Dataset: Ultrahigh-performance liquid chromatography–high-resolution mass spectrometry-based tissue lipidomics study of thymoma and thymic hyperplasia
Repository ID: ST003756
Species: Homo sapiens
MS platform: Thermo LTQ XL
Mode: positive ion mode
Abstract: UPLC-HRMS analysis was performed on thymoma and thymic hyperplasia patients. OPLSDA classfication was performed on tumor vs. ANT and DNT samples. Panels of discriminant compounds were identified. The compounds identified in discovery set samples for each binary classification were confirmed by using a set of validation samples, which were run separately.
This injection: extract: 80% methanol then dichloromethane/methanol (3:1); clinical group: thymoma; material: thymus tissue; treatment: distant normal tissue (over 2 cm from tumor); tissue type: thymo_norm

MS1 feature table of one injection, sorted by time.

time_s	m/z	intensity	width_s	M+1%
31	451.154	6.2e4	6	-
31	652.409	6.0e4	5	-
31	578.721	5.2e4	11	111
31	496.698	4.8e4	7	-
31	490.702	4.7e4	8	-
31	519.703	4.4e4	4	50
31	604.387	4.3e4	7	-
31	569.312	4.3e4	4	-
31	490.200	4.2e4	5	-
31	572.730	3.4e4	8	67
31	240.150	3.3e4	5	-
31	613.338	3.3e4	4	-
31	564.719	3.1e4	6	-
31	566.886	3.0e4	8	-
31	401.261	2.5e4	4	-
31	437.677	2.1e4	4	-
31	799.326	2.0e4	6	-
31	622.731	1.8e4	5	-
31	544.205	1.6e4	6	-
31	586.216	1.5e4	4	110
31	585.214	1.4e4	8	-
32	446.886	7.2e4	5	-
32	271.122	7.1e4	4	-
32	724.449	7.1e4	6	-
32	450.170	6.8e4	6	-
32	292.181	6.5e4	5	-
32	196.815	6.4e4	6	-
32	387.159	6.2e4	4	-
32	362.925	6.0e4	4	-
32	465.181	6.0e4	6	-
32	516.337	5.9e4	5	-
32	472.309	5.7e4	5	-
32	560.362	5.6e4	5	-
32	553.299	5.4e4	4	-
32	212.118	5.0e4	4	-
32	166.122	4.4e4	4	-
32	198.693	4.3e4	12	-
32	563.224	4.3e4	4	-
32	597.325	4.2e4	5	-
32	421.221	4.2e4	5	-
